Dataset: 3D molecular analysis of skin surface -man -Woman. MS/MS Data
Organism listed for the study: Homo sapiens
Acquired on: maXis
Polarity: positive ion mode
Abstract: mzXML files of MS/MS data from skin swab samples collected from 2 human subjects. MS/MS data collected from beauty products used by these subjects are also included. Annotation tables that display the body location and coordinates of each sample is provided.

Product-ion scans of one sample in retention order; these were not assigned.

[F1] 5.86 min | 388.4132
#m/z, abundance
269.245, 999
386.327, 250
137.128, 157
262.899, 157
167.035, 154
149.023, 151
132.084, 148
270.250, 141
341.187, 141
327.152, 138
386.422, 132
132.982, 119
386.156, 116
386.711, 71

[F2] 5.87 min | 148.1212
#m/z, abundance
106.991, 999
129.115, 963
132.068, 963
133.956, 908
121.080, 836
141.134, 799
105.952, 727
123.960, 709
130.005, 672
105.030, 636
135.109, 345
133.067, 164

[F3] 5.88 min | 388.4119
#m/z, abundance
269.245, 999
248.102, 470
319.268, 333
386.202, 320
345.216, 255
149.023, 248
312.254, 242
260.199, 235
345.153, 235
348.143, 235
358.935, 235
270.250, 228
356.148, 209
229.036, 196
229.082, 196
272.830, 189
245.149, 183

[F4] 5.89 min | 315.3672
#m/z, abundance
296.294, 999
297.297, 317
284.109, 241
278.287, 205
184.068, 189
228.892, 185
299.205, 173
266.286, 165
225.052, 160
249.143, 160
268.304, 160
235.242, 156
159.980, 152
296.221, 148
299.305, 148
313.225, 144
298.304, 140
313.161, 140
255.948, 136
268.255, 132
313.274, 60
299.005, 56

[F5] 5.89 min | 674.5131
#m/z, abundance
336.298, 999
385.909, 964
598.418, 930
609.508, 930
639.835, 913
627.026, 896
359.015, 810
501.318, 775
563.811, 775
660.401, 775
671.380, 775
515.318, 758
203.131, 740
585.060, 740
640.429, 740
355.146, 723
469.337, 723
533.309, 723
615.298, 723
203.174, 689
672.437, 689
464.256, 672

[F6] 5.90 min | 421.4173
#m/z, abundance
296.288, 999
313.161, 831
338.905, 774
377.335, 732
251.148, 662
225.004, 647
243.122, 647
404.038, 647
419.293, 647
98.974, 619
177.108, 605
393.150, 591
405.259, 591
149.023, 563
140.108, 521
230.158, 507
337.072, 507
233.065, 436
390.708, 436
140.032, 422
166.018, 422
308.957, 408

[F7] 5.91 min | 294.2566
#m/z, abundance
250.269, 999
122.106, 878
226.951, 742
284.978, 666
212.942, 651
265.178, 606
254.930, 590
261.037, 590
150.042, 530
274.166, 469
159.168, 439
257.156, 409
279.187, 363
292.221, 197

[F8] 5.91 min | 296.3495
#m/z, abundance
257.248, 999
158.957, 963
147.014, 746
294.207, 650
281.198, 638
213.134, 626
239.084, 602
239.238, 590
193.153, 542
208.940, 542
181.084, 530
251.924, 493
237.174, 469
77.936, 457
262.876, 457
294.238, 445
227.056, 433
229.115, 433
163.072, 421
209.024, 409
266.992, 385
107.974, 337

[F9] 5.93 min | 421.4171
#m/z, abundance
337.218, 999
296.294, 961
363.332, 924
126.051, 829
154.071, 829
318.273, 829
258.229, 754
285.146, 698
407.091, 679
415.200, 660
421.418, 660
297.294, 641
419.146, 641
255.798, 622
377.346, 622
419.301, 603
419.273, 584
177.090, 566
419.216, 528
327.191, 471
337.138, 264
288.911, 226

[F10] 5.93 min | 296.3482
#m/z, abundance
160.131, 999
128.986, 588
117.085, 460
105.065, 431
277.209, 431
192.910, 401
237.193, 401
294.204, 392
257.258, 362
197.114, 353
258.248, 333
161.137, 323
277.176, 323
294.771, 294
191.118, 284

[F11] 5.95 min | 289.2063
#m/z, abundance
233.088, 999
177.029, 513
140.103, 450
203.177, 441
273.214, 441
247.075, 432
287.075, 396
161.087, 387
161.064, 342
109.098, 306
187.030, 306
230.865, 306
227.951, 288
269.018, 288
220.928, 261
183.138, 198

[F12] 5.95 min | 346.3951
#m/z, abundance
324.677, 999
291.202, 919
280.239, 899
340.860, 899
289.150, 879
328.186, 859
305.234, 839
307.288, 799
344.322, 759
255.194, 739
328.323, 619
293.185, 599
327.775, 280

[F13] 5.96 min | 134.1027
#m/z, abundance
106.062, 999
117.039, 964
121.086, 856
132.109, 856
119.052, 821
118.048, 749
105.055, 732
132.066, 553
105.040, 303
108.074, 214

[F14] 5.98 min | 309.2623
#m/z, abundance
291.198, 999
179.103, 327
106.073, 240
225.157, 218
263.196, 218
185.082, 199
274.180, 192
291.246, 173
251.132, 169
293.216, 169
307.187, 158
292.199, 154
171.099, 146
245.258, 146
289.155, 143
273.182, 139
307.082, 131
194.097, 120
255.169, 120
278.031, 109
251.236, 75
109.023, 71

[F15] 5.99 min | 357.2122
#m/z, abundance
314.176, 999
332.188, 868
292.194, 753
255.929, 739
133.083, 709
91.057, 695
187.025, 680
355.135, 680
275.889, 666
315.186, 666
298.280, 652
312.296, 652
316.186, 652
349.157, 652
313.288, 637
355.247, 637
333.946, 608
141.956, 579
269.243, 579
299.277, 565
226.098, 550
249.250, 550

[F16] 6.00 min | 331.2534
#m/z, abundance
313.186, 999
289.152, 933
307.170, 786
301.115, 719
311.326, 693
290.161, 679
240.989, 626
284.260, 599
314.177, 559
285.183, 506
315.183, 506
314.226, 453
159.005, 386
316.179, 333
315.769, 320

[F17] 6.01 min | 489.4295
#m/z, abundance
486.965, 999
357.147, 587
351.224, 419
487.291, 393
254.213, 380
287.095, 380
440.267, 335
156.076, 329
327.084, 322
365.103, 322
257.156, 316
472.368, 297
287.142, 290
462.779, 284
267.149, 271
347.060, 271
428.173, 271
471.219, 271
487.355, 271
357.189, 264
375.220, 264
408.141, 264

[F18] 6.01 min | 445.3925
#m/z, abundance
358.154, 999
443.260, 980
353.079, 962
309.136, 832
249.122, 703
443.307, 647
338.147, 610
376.153, 610
328.986, 555
359.162, 518
173.075, 500
319.116, 444
323.889, 444
293.212, 425
361.156, 407
405.131, 388
380.204, 314
420.313, 259

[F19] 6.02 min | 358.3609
#m/z, abundance
298.274, 999
356.153, 480
312.288, 432
299.272, 339
269.240, 221
347.779, 221
313.294, 214
349.730, 197
306.183, 194
252.266, 180
348.180, 180
340.141, 162
245.065, 159
143.046, 152
189.008, 152
243.833, 152
333.197, 152
288.925, 149
356.313, 149
356.790, 149
141.080, 145
355.153, 142

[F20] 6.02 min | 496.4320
#m/z, abundance
357.153, 999
243.166, 731
276.153, 731
124.994, 694
387.173, 646
472.122, 646
380.192, 597
420.137, 585
459.348, 585
192.079, 573
245.218, 573
367.143, 560
430.147, 536
276.014, 512
184.073, 500
226.954, 500
245.087, 487
118.937, 475
379.134, 475
374.118, 439
452.228, 439
358.144, 402

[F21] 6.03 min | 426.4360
#m/z, abundance
357.149, 999
108.059, 910
181.030, 895
137.128, 835
251.069, 821
314.205, 731
100.042, 686
123.118, 686
307.271, 671
369.166, 671
359.139, 656
358.205, 612
405.127, 612
356.148, 537
321.159, 522
241.045, 507
355.146, 492
417.661, 462
385.221, 448
402.755, 418

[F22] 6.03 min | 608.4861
#m/z, abundance
605.343, 999
275.053, 941
605.903, 852
564.841, 838
331.195, 823
605.457, 794
526.096, 779
265.172, 764
202.990, 705
560.306, 705
592.340, 691
509.288, 632
605.395, 632
606.412, 632
182.076, 617
228.158, 602
359.026, 602
420.243, 602
144.076, 573
221.141, 544
226.954, 544
355.162, 544

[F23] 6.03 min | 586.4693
#m/z, abundance
584.387, 999
355.153, 796
510.339, 783
583.852, 769
319.233, 756
366.194, 716
185.992, 689
583.378, 689
133.088, 648
229.223, 621
356.159, 621
584.291, 621
584.884, 621
140.896, 607
256.123, 594
226.945, 580
584.323, 580
586.461, 580
245.146, 527
582.833, 527
309.192, 513
358.152, 513

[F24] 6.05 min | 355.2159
#m/z, abundance
313.181, 999
331.193, 915
249.134, 487
173.072, 437
332.202, 403
271.059, 395
142.932, 386
314.190, 386
312.286, 378
121.101, 361
269.245, 361
313.302, 361
223.065, 353
154.093, 319
313.348, 294
285.859, 286
296.283, 277
313.059, 260
352.668, 210
247.231, 176
316.087, 160
350.944, 134

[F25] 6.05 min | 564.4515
#m/z, abundance
494.804, 999
498.315, 969
407.208, 907
483.766, 861
527.325, 830
562.379, 830
233.119, 768
357.222, 768
374.203, 768
331.177, 692
325.111, 677
350.210, 677
231.043, 630
253.214, 615
358.189, 615
544.797, 615
552.305, 615
205.098, 600
507.265, 584
195.099, 569
430.911, 569
557.808, 553

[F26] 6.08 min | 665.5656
#m/z, abundance
391.664, 999
254.140, 973
146.091, 815
493.119, 763
243.141, 749
199.124, 697
498.307, 670
358.144, 657
663.457, 657
600.781, 631
620.873, 631
357.192, 605
423.234, 605
419.289, 592
665.574, 592
121.064, 579
525.289, 579
226.948, 565
503.365, 565
124.078, 552
219.122, 552
365.152, 552

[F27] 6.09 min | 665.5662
#m/z, abundance
493.150, 999
437.237, 979
451.324, 979
330.964, 940
604.322, 920
142.932, 901
475.301, 881
193.114, 861
270.983, 861
589.390, 861
571.234, 803
648.846, 803
527.202, 783
147.079, 764
647.498, 764
456.317, 705
617.309, 705
606.305, 646
612.129, 646
621.424, 627
225.106, 607
475.270, 607

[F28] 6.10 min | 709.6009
#m/z, abundance
364.153, 999
602.001, 826
191.112, 759
270.980, 706
337.175, 680
697.193, 680
447.275, 666
147.115, 639
325.161, 639
118.090, 599
152.065, 560
328.128, 546
706.433, 546
707.396, 546
365.133, 533
168.982, 519
172.103, 519
238.125, 519
356.756, 506
366.137, 506
503.285, 493
196.082, 480

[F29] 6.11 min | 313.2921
#m/z, abundance
218.895, 999
268.291, 908
177.108, 817
261.218, 704
232.182, 545
261.301, 272

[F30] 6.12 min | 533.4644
#m/z, abundance
531.358, 999
453.969, 590
285.187, 568
317.171, 545
424.049, 477
465.221, 477
405.155, 466
312.989, 443
369.186, 443
466.910, 443
298.019, 431
451.286, 420
516.403, 409
531.296, 409
517.167, 397
298.961, 386
377.184, 386
441.161, 386
495.340, 386
198.872, 375
458.926, 375
423.144, 340
